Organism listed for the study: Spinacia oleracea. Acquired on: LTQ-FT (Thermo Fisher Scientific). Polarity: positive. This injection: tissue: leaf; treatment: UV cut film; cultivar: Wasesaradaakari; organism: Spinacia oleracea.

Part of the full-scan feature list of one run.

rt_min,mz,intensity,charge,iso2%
30.10,1105.666,1.1e4,-,-
30.10,502.589,1.1e4,-,-
30.10,871.140,1.1e4,-,-
30.10,460.706,1.1e4,-,-
30.10,1044.564,1.1e4,-,-
30.13,394.893,1.2e4,-,-
30.13,382.030,8.3e3,-,-
30.16,614.265,2.0e4,-,-
30.16,236.183,1.9e4,-,-
30.19,691.044,2.1e4,-,-
30.19,394.888,1.4e4,-,-
30.19,460.700,1.0e4,-,-
30.19,1155.845,8.4e3,3,-
30.24,1397.306,1.1e4,-,-
30.24,974.530,1.0e4,2,-
30.24,346.259,8.6e3,-,-
30.27,552.856,1.7e4,-,-
30.27,311.222,1.5e4,-,-
30.27,394.898,1.4e4,-,-
30.30,394.905,1.1e4,-,-
30.30,425.282,9.5e3,-,-
30.36,547.146,1.3e4,-,-
30.36,381.036,1.2e4,1,-
30.38,524.263,8.5e3,-,-
30.41,309.998,1.4e4,-,-
30.41,378.030,8.6e3,-,-
30.47,308.001,1.4e4,-,-
30.50,614.288,1.8e4,-,-
30.50,552.862,1.6e4,-,-
30.50,1105.699,1.0e4,-,-
30.50,425.284,1.0e4,-,-
30.50,394.906,1.0e4,-,-
30.53,309.998,1.6e4,-,-
30.53,669.147,1.1e4,-,-
30.53,502.610,1.0e4,-,-
30.56,921.407,9.5e3,-,-
30.59,541.282,2.2e4,-,-
30.59,308.001,1.6e4,-,-
30.59,552.871,1.2e4,-,-
30.59,789.808,1.0e4,-,-
30.59,394.912,8.5e3,-,-
30.61,507.273,9.1e3,-,-
30.61,382.030,8.8e3,-,-
30.64,810.889,1.5e4,-,-
30.70,614.264,1.5e4,-,-
30.70,789.769,1.4e4,-,-
30.70,1105.660,1.1e4,-,-
30.73,394.889,1.2e4,-,-
30.73,921.391,1.2e4,-,-
30.73,460.703,9.1e3,-,-
30.76,691.048,2.1e4,-,-
30.76,614.270,1.9e4,-,-
30.76,541.616,8.5e3,-,-
30.76,249.206,8.4e3,-,-
30.81,614.295,1.4e4,-,-
30.81,460.719,1.0e4,-,-
30.84,502.601,1.1e4,-,-
30.90,699.157,2.0e4,1,-
30.90,614.277,1.9e4,-,-
30.90,691.056,1.7e4,-,-
30.90,425.270,1.2e4,-,-
30.90,460.708,1.1e4,-,-
30.90,470.358,9.3e3,-,-
30.90,368.565,8.6e3,-,-
30.93,812.420,1.3e4,-,-
30.95,614.259,1.4e4,-,-
30.95,691.031,1.1e4,-,-
30.95,552.840,1.0e4,-,-
30.98,552.833,1.4e4,-,-
30.98,789.755,1.2e4,-,-
30.98,394.884,9.9e3,-,-
30.98,425.260,9.8e3,-,-
30.98,460.697,9.4e3,-,-
30.98,921.375,9.3e3,-,-
31.04,921.444,1.0e4,-,-
31.07,541.282,2.2e4,-,-
31.07,309.998,1.4e4,-,-
31.10,368.572,8.0e3,-,-
31.13,1382.070,1.2e4,-,-
31.16,308.001,1.6e4,-,-
31.16,309.998,1.3e4,-,-
31.16,1002.953,1.1e4,-,-
31.16,382.030,9.5e3,-,-
31.16,425.289,8.9e3,-,-
31.19,653.151,1.5e4,-,-
31.19,921.435,1.3e4,-,-
31.19,1105.710,1.1e4,-,-
31.19,425.284,1.0e4,-,-
31.22,691.065,2.0e4,-,-
31.22,789.787,1.7e4,-,-
31.25,994.156,1.5e4,-,-
31.25,1241.697,1.2e4,-,-
31.25,993.114,9.5e3,-,-
31.25,378.030,8.1e3,-,-
31.28,1240.695,2.8e4,2,-
31.28,236.184,2.3e4,1,-
31.28,691.084,2.2e4,-,-
31.28,827.633,2.1e4,2,-
31.28,789.809,1.7e4,-,-
31.28,308.001,1.5e4,-,-
